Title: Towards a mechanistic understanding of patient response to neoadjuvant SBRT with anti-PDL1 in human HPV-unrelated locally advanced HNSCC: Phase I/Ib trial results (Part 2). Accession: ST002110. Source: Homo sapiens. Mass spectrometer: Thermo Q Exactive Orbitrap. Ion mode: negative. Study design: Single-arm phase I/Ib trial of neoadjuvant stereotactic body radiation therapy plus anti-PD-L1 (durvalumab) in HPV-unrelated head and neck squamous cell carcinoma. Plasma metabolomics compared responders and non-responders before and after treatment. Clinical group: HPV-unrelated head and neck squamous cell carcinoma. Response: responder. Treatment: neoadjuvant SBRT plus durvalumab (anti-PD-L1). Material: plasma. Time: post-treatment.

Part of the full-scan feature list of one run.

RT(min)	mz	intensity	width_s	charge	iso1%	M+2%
0.35	202.025	6.8e3	17	-	-	-
0.35	155.960	6.5e3	13	-	-	-
0.35	128.003	5.4e3	4	-	-	-
0.35	116.070	4.8e3	5	-	-	-
0.35	144.065	3.9e3	6	-	-	-
0.37	199.804	7.6e3	21	-	-	-
0.37	197.903	7.4e3	13	-	-	-
0.38	190.975	6.4e3	20	-	-	-
0.38	148.039	4.6e3	5	-	-	-
0.39	172.993	1.2e5	19	1	11	-
0.39	158.977	1.1e5	19	1	13	-
0.39	235.973	7.3e4	19	-	-	-
0.39	164.926	4.2e4	26	1	14	-
0.39	130.982	3.6e4	19	1	10	-
0.39	207.941	3.4e4	15	-	-	-
0.39	193.926	3.3e4	19	-	-	-
0.39	146.922	2.8e4	17	-	-	-
0.39	144.998	2.5e4	20	1	18	24
0.39	162.967	1.8e4	14	-	-	-
0.39	242.943	1.7e4	20	-	-	-
0.39	189.006	1.3e4	16	-	-	-
0.39	218.982	9.5e3	19	-	-	-
0.39	232.975	7.9e3	16	-	-	-
0.39	157.011	7.3e3	11	-	-	-
0.39	257.925	7.1e3	19	-	-	-
0.39	180.939	6.9e3	28	-	-	-
0.39	151.951	6.6e3	19	-	-	-
0.39	318.929	6.4e3	14	-	-	-
0.39	276.919	5.5e3	9	-	-	-
0.39	213.149	5.4e3	9	-	-	-
0.39	226.965	5.3e3	14	-	-	-
0.39	138.055	5.3e3	6	-	-	-
0.39	130.094	5.3e3	12	-	-	-
0.39	120.953	4.7e3	5	-	-	-
0.39	162.954	4.7e3	10	-	-	-
0.39	159.939	4.4e3	13	-	-	-
0.39	129.988	4.0e3	5	-	-	-
0.40	149.936	4.7e4	18	-	-	-
0.40	163.951	4.4e4	19	-	-	-
0.40	131.035	1.1e4	4	-	-	-
0.40	115.002	7.2e3	8	-	-	-
0.40	204.966	6.1e3	18	-	-	-
0.40	117.044	6.0e3	10	-	-	-
0.40	83.049	5.4e3	5	-	-	-
0.40	128.009	5.2e3	7	-	-	-
0.40	76.011	5.2e3	11	-	-	-
0.40	275.929	5.0e3	8	-	-	-
0.40	391.020	4.7e3	10	-	-	-
0.40	153.913	4.5e3	14	-	-	-
0.40	134.071	4.4e3	5	-	-	-
0.40	123.007	4.1e3	5	-	-	-
0.41	146.937	8.8e3	5	-	-	-
0.42	243.909	1.4e4	19	-	-	-
0.42	147.920	8.6e3	21	-	-	-
0.42	134.972	8.3e3	12	-	-	-
0.42	129.018	6.9e3	11	-	-	-
0.42	112.026	5.8e3	9	-	-	-
0.42	174.969	5.4e3	7	-	-	-
0.42	96.976	4.1e3	11	-	-	-
0.44	79.016	6.0e3	6	-	-	-
0.44	232.975	5.7e3	8	-	-	-
0.44	135.956	5.6e3	7	-	-	-
0.44	156.920	4.2e3	14	-	-	-
0.44	148.938	4.1e3	7	-	-	-
0.45	218.959	7.4e3	23	-	-	-
0.45	139.075	5.3e3	3	-	-	-
0.45	180.972	4.7e3	6	-	-	-
0.45	102.063	4.7e3	9	-	-	-
0.47	131.035	1.1e4	4	-	-	-
0.47	261.914	5.1e3	7	-	-	-
0.47	101.974	5.0e3	4	-	-	-
0.47	255.822	4.8e3	6	-	-	-
0.47	239.077	4.6e3	6	-	-	-
0.47	234.975	6.8e4	19	-	-	-
0.47	177.967	6.0e4	19	-	-	-
0.47	236.971	2.7e4	17	-	-	-
0.47	192.927	1.6e4	10	-	-	-
0.47	222.955	1.3e4	14	-	-	-
0.47	208.939	1.1e4	16	-	-	-
0.47	194.923	7.7e3	19	-	-	-
0.47	90.922	7.3e3	19	-	-	-
0.47	191.946	7.0e3	19	-	-	-
0.47	119.961	6.3e3	21	-	-	-
0.47	139.907	4.9e3	4	-	-	-
0.47	177.077	4.4e3	6	-	-	-
0.47	123.007	3.9e3	3	-	-	-
0.48	220.959	2.7e4	18	-	-	-
0.48	163.839	2.0e4	19	-	-	-
0.48	232.975	6.4e3	5	-	-	-
0.48	196.905	6.3e3	13	-	-	-
0.48	153.922	5.6e3	9	-	-	-
0.48	177.041	5.3e3	9	-	-	-
0.48	257.819	5.1e3	14	-	-	-
0.48	154.086	3.9e3	5	-	-	-
0.49	133.014	5.5e3	4	-	-	-
0.49	148.014	5.3e3	10	-	-	-
0.49	106.003	5.2e3	8	-	-	-
0.49	100.014	5.0e3	9	-	-	-
0.50	106.016	5.6e3	10	-	-	-
0.50	166.025	4.9e3	4	-	-	-
0.50	79.016	4.9e3	3	-	-	-
0.50	121.014	4.5e3	7	-	-	-
0.50	102.001	4.0e3	4	-	-	-
0.51	165.836	1.8e4	17	-	-	-
0.51	176.949	1.3e4	18	-	-	-
0.51	131.035	1.1e4	3	-	-	-
0.51	203.092	4.9e3	4	-	-	-
0.53	463.922	9.7e4	3	-	-	-
0.53	89.924	1.1e4	14	-	-	-
0.54	106.927	1.9e4	15	-	-	-
0.55	294.993	9.0e4	1	-	-	-
0.55	259.007	7.5e4	2	-	-	-
0.55	229.958	1.6e5	3	-	-	-
0.55	217.016	1.3e5	2	-	-	-
0.55	460.948	6.2e4	1	-	-	-
0.55	221.972	4.6e4	1	-	-	-
0.56	880.936	1.4e5	3	-	-	-
0.56	189.931	1.3e5	2	-	-	-
0.56	218.015	1.1e5	2	-	-	-
0.56	687.909	7.6e4	2	-	-	-
0.56	247.942	6.7e4	1	-	-	-
0.56	447.958	1.6e5	3	-	-	-
0.56	879.937	1.5e5	3	-	-	-
0.56	653.973	1.2e5	2	1	35	-
0.56	652.974	1.1e5	3	-	-	-
0.56	688.907	8.3e4	2	-	-	-
0.56	252.946	7.4e4	2	-	-	-
0.56	132.959	6.2e4	2	-	-	-
0.56	406.018	5.5e4	1	-	-	-
0.57	113.011	1.1e5	2	-	-	-
0.57	303.952	1.1e5	2	-	-	-
0.57	145.941	1.0e5	3	-	-	-
0.57	103.930	5.9e4	2	-	-	-
0.57	116.053	4.5e4	2	-	-	-
0.57	99.007	4.1e4	2	-	-	-
0.57	158.959	1.4e5	4	-	-	-
0.57	118.943	9.2e4	4	-	-	-
0.58	88.953	8.9e4	2	-	-	-
0.59	290.944	2.2e5	5	-	-	-
0.59	130.963	1.5e5	5	-	-	-
0.59	433.962	1.3e5	1	-	-	-
0.59	143.950	8.8e4	1	-	-	-
0.60	155.950	2.0e5	3	-	-	-
0.60	175.952	2.0e5	5	-	-	-
0.60	168.910	2.0e5	2	-	-	-
0.60	406.991	1.9e5	3	-	-	-
0.60	442.873	1.8e5	1	-	-	-
0.60	116.948	1.7e5	5	-	-	-
0.60	97.958	8.4e4	3	-	-	-
0.60	90.932	7.8e4	3	-	-	-
0.60	628.991	2.2e5	3	-	-	-
0.60	152.916	1.9e5	2	-	-	-
0.60	290.982	1.6e5	3	-	-	-
0.60	161.935	1.5e5	5	-	-	-
0.61	98.963	1.7e5	3	-	-	-
0.61	519.964	1.7e5	2	-	-	-
0.61	131.961	1.4e5	4	-	-	-
0.62	98.972	2.0e5	1	-	-	-
0.63	165.039	2.3e5	1	-	-	-
0.63	259.007	2.2e5	2	-	-	-
0.63	168.027	1.8e5	2	-	-	-
0.64	149.044	1.7e5	3	-	-	-
0.64	187.876	1.7e5	2	-	-	-
0.64	96.008	1.1e5	3	-	-	-
0.65	310.906	2.4e5	1	-	-	-
0.65	110.023	2.3e5	2	-	-	-
0.65	244.915	2.3e5	2	-	-	-
0.65	103.951	2.2e5	2	-	-	-
0.65	176.927	2.1e5	1	-	-	-
0.65	174.930	2.1e5	1	-	-	-
0.65	177.039	2.1e5	2	-	-	-
0.65	226.987	1.8e5	2	-	-	-
0.65	234.983	1.7e5	3	-	-	-
0.65	244.897	1.3e5	2	-	-	-
0.65	446.963	2.3e5	1	-	-	-
0.65	205.017	2.2e5	1	-	-	-
0.65	162.919	2.1e5	1	-	-	-
0.65	111.018	2.1e5	3	-	-	-
0.65	196.022	1.9e5	1	-	-	-
0.65	235.019	1.8e5	1	-	-	-
0.65	131.045	1.7e5	2	-	-	-
0.65	107.024	1.6e5	3	-	-	-
0.65	125.034	1.5e5	6	-	-	-
0.65	72.992	1.5e5	4	-	-	-
0.65	236.020	1.4e5	1	-	-	-
0.65	488.926	1.2e5	1	-	-	-
0.65	136.050	1.1e5	3	-	-	-
0.65	186.956	1.1e5	1	-	-	-
0.65	134.035	9.9e4	3	-	-	-
0.66	471.008	2.4e5	1	-	-	-
0.66	333.018	2.2e5	1	-	-	-
0.66	416.953	2.1e5	2	-	-	-
0.66	258.982	2.0e5	1	-	-	-
0.66	183.015	1.8e5	2	-	-	-
0.66	398.989	1.8e5	1	-	-	-
0.66	446.981	1.6e5	1	-	-	-
0.66	432.965	1.5e5	1	-	-	-
0.66	116.034	1.3e5	2	-	-	-
0.66	260.980	1.2e5	1	-	-	-
0.66	514.969	1.2e5	1	-	-	-
0.66	384.974	1.1e5	1	-	-	-
0.66	142.899	9.2e4	4	-	-	-
0.66	131.034	2.3e5	2	-	-	-
0.66	174.087	2.3e5	2	-	-	-
0.66	594.975	2.2e5	1	-	-	-
0.66	608.991	2.2e5	1	-	-	-
0.66	377.008	2.0e5	2	-	-	-
0.66	334.050	1.7e5	3	-	-	-
0.66	142.011	1.4e5	1	-	-	-
0.66	320.033	1.4e5	1	-	-	-
0.66	252.046	1.4e5	3	-	-	-
0.66	316.986	1.2e5	1	-	-	-
0.66	416.052	1.0e5	1	-	-	-
0.66	238.030	8.9e4	3	-	-	-
0.67	102.055	2.3e5	1	-	-	-
0.68	236.065	1.2e5	2	-	-	-
0.68	163.060	2.4e5	1	-	-	-
0.68	228.085	2.4e5	2	-	-	-
0.68	400.865	2.3e5	1	-	-	-
0.68	168.077	2.0e5	2	-	-	-
0.68	253.809	1.8e5	3	-	-	-
0.68	146.081	1.6e5	2	-	-	-
0.68	99.044	1.4e5	1	-	-	-
0.68	222.049	8.1e4	2	-	-	-
0.68	721.013	6.9e4	2	-	-	-
0.69	639.010	2.4e5	2	-	-	-
0.69	137.016	2.3e5	1	-	-	-
0.69	81.033	2.3e5	1	-	-	-
0.69	457.052	2.2e5	2	-	-	-
0.69	173.081	2.0e5	1	-	-	-
0.69	624.995	2.0e5	2	-	-	-
0.69	280.078	2.0e5	2	-	-	-
0.69	262.070	1.9e5	1	-	-	-
0.69	362.081	1.8e5	2	-	-	-
0.69	294.094	1.8e5	1	-	-	-
0.69	266.062	1.6e5	1	-	-	-
0.69	443.036	1.5e5	2	-	-	-
0.69	138.055	1.4e5	1	-	-	-
0.69	298.807	1.4e5	2	-	-	-
0.69	449.101	1.4e5	2	-	-	-
0.69	732.720	1.4e5	1	-	-	-
0.69	98.034	1.3e5	3	-	-	-
0.69	230.996	1.3e5	2	-	-	-
0.69	157.086	1.2e5	2	-	-	-
0.69	159.065	1.1e5	2	-	-	-
0.69	774.705	9.8e4	2	-	-	-
0.69	444.083	9.7e4	2	-	-	-
0.69	117.927	9.2e4	3	-	-	-
0.69	105.044	8.2e4	4	-	-	-
0.69	852.722	1.6e5	3	-	-	-
0.69	430.068	9.9e4	2	-	-	-
0.70	948.740	1.5e5	3	-	-	-
0.70	962.756	1.1e5	3	-	-	-
0.70	307.958	4.0e4	17	-	-	-
0.70	499.039	4.0e4	3	-	-	-
0.71	113.023	9.7e4	2	-	-	-
0.71	185.017	7.8e4	5	-	-	-
0.71	124.000	7.6e4	4	-	-	-
0.71	634.039	6.7e4	3	-	-	-
0.71	364.978	6.6e4	3	-	-	-
0.71	485.024	6.3e4	3	-	-	-
0.71	146.045	5.6e4	4	-	-	-
0.71	567.027	4.9e4	2	-	-	-
0.71	331.140	4.3e4	3	-	-	-
0.71	418.950	4.1e4	4	-	-	-
0.71	221.121	4.1e4	2	-	-	-
0.71	295.089	3.5e4	4	-	-	-
0.71	348.966	2.3e5	4	-	-	-
0.71	156.990	2.3e5	5	-	-	-
0.71	715.038	1.9e5	3	1	26	-
0.71	769.010	1.9e5	3	-	-	-
0.71	388.984	1.9e5	4	-	-	-
0.71	320.997	1.7e5	4	-	-	-
0.71	470.987	1.7e5	4	-	-	-
0.71	213.085	1.7e5	5	-	-	-
0.71	430.969	1.6e5	4	-	-	-
0.71	403.000	1.5e5	4	-	-	-
0.71	552.990	1.3e5	4	-	-	-
0.71	485.003	1.3e5	3	-	-	-
0.71	783.026	1.3e5	3	-	-	-
0.71	416.953	1.2e5	4	-	-	-
0.71	620.978	1.2e5	3	-	-	-
0.71	456.972	1.2e5	4	-	-	-
0.71	444.985	1.1e5	3	-	-	-
0.71	100.932	9.7e4	5	-	-	-
0.71	498.957	9.3e4	4	-	-	-
0.71	634.993	8.9e4	4	-	-	-
0.71	526.987	8.3e4	2	-	-	-
0.71	227.101	7.8e4	6	-	-	-
0.71	567.006	7.4e4	4	-	-	-
0.71	471.034	7.1e4	2	-	-	-
0.71	594.975	7.0e4	3	-	-	-
0.71	865.028	7.0e4	3	-	-	-
0.71	350.963	6.8e4	4	-	-	-
0.71	580.960	6.8e4	4	-	-	-
0.71	260.975	6.6e4	2	-	-	-
0.71	85.039	6.6e4	9	-	-	-
0.71	306.961	6.4e4	5	-	-	-
0.71	100.039	6.1e4	4	-	-	-
0.71	676.979	6.0e4	2	-	-	-
0.71	307.002	6.0e4	4	-	-	-
0.71	273.023	6.0e4	2	-	-	-
0.71	562.994	5.9e4	3	-	-	-
0.71	288.988	5.8e4	6	-	-	-
0.71	716.995	5.8e4	3	-	-	-
0.71	268.942	5.6e4	7	-	-	-
0.71	797.041	5.4e4	3	-	-	-
0.71	225.023	5.3e4	4	-	-	-
0.71	129.018	5.1e4	4	-	-	-
0.71	649.008	5.0e4	3	-	-	-
0.71	364.961	4.5e4	4	-	-	-
0.71	214.004	4.2e4	3	-	-	-
0.71	130.040	4.0e4	5	-	-	-
0.71	377.091	4.0e4	4	-	-	-
0.71	608.991	3.9e4	2	-	-	-
0.71	630.983	3.9e4	3	-	-	-
0.71	238.994	3.7e4	4	-	-	-
0.71	758.982	3.4e4	2	-	-	-
0.71	514.969	3.1e4	3	-	-	-
0.71	363.076	3.0e4	4	-	-	-
0.71	432.948	2.8e4	4	-	-	-
0.71	445.079	2.7e4	3	-	-	-
0.72	754.995	1.5e5	4	1	27	-
0.72	113.992	6.8e4	4	-	-	-
0.72	184.959	6.4e4	5	-	-	-
0.72	246.939	4.0e4	31	-	-	-
0.72	278.996	3.8e4	4	-	-	-
0.72	784.983	3.1e4	3	-	-	-
0.72	553.011	2.9e4	3	-	-	-
0.72	500.953	2.8e4	3	-	-	-
0.72	538.975	1.1e5	4	-	-	-
0.72	851.013	8.8e4	3	-	-	-
0.72	350.945	4.1e4	5	-	-	-
0.73	591.992	8.5e4	4	-	-	-
0.73	822.982	7.6e4	3	-	-	-
0.73	673.995	7.5e4	3	-	-	-
0.73	662.963	6.2e4	3	-	-	-
0.73	919.000	4.5e4	3	-	-	-
0.73	268.960	4.3e4	4	-	-	-
0.73	798.997	4.0e4	2	-	-	-
0.73	471.007	3.6e4	4	-	-	-
0.73	459.095	3.5e4	2	-	-	-
0.74	836.998	1.0e5	3	-	-	-
0.74	688.965	5.8e4	4	-	-	-
0.74	566.944	5.5e4	4	-	-	-
0.74	169.061	2.2e4	2	-	-	-
0.74	770.968	3.0e4	3	-	-	-
0.75	740.980	1.2e5	3	-	-	-
0.75	306.981	1.2e5	5	-	-	-
0.75	606.962	7.3e4	3	-	-	-
0.75	360.953	7.0e4	3	-	-	-
0.75	120.055	6.0e4	4	-	-	-
0.75	808.967	5.6e4	3	-	-	-
0.75	115.919	4.2e4	8	-	-	-
0.75	904.985	4.0e4	3	-	-	-
0.75	794.951	3.0e4	3	-	-	-
0.75	138.066	2.5e4	2	-	-	-
0.75	224.999	2.3e4	3	-	-	-
0.75	398.988	2.0e5	5	-	-	-
0.75	345.015	1.9e5	3	-	-	-
0.75	644.961	1.9e5	3	1	19	-
0.75	562.957	1.9e5	3	-	-	-
0.75	398.951	1.8e5	3	-	-	-
0.75	334.950	1.6e5	5	-	-	-
0.75	316.948	1.6e5	3	-	-	-
0.75	374.969	1.4e5	5	-	-	-
0.75	87.044	1.2e5	5	-	-	-
0.75	480.991	1.2e5	5	-	-	-
0.75	320.934	1.1e5	2	-	-	-
0.75	466.976	1.1e5	5	-	-	-
0.75	726.964	1.1e5	3	-	-	-
0.75	142.974	9.6e4	5	-	-	-
0.75	524.959	9.5e4	4	-	-	-
0.75	548.941	8.9e4	2	-	-	-
0.75	292.966	8.3e4	3	-	-	-
0.75	252.947	8.0e4	5	-	-	-
0.75	442.956	8.0e4	4	-	-	-
0.75	199.069	7.9e4	6	-	-	-
0.75	466.938	7.9e4	3	-	-	-
0.75	402.938	7.2e4	5	-	-	-
0.75	484.941	7.1e4	4	-	-	-
0.75	630.945	7.1e4	3	-	-	-
0.75	628.965	7.0e4	3	-	-	-
0.75	362.992	6.9e4	5	-	-	-
0.75	592.947	6.9e4	3	-	-	-
0.75	560.977	6.5e4	3	-	-	-
0.75	495.006	6.2e4	3	-	-	-
0.75	674.950	6.1e4	2	-	-	-
0.75	510.943	6.0e4	4	-	-	-
0.75	712.948	5.8e4	3	-	-	-
0.75	299.006	5.8e4	3	-	-	-
0.75	428.940	5.7e4	2	-	-	-
0.75	171.001	5.7e4	6	-	-	-
0.75	336.947	5.5e4	4	-	-	-
0.75	552.928	5.1e4	2	-	-	-
0.75	238.931	5.0e4	3	-	-	-
0.75	642.981	4.7e4	3	-	-	-
0.75	648.947	4.7e4	4	-	-	-
0.75	470.925	4.5e4	4	-	-	-
0.75	710.969	4.2e4	3	-	-	-
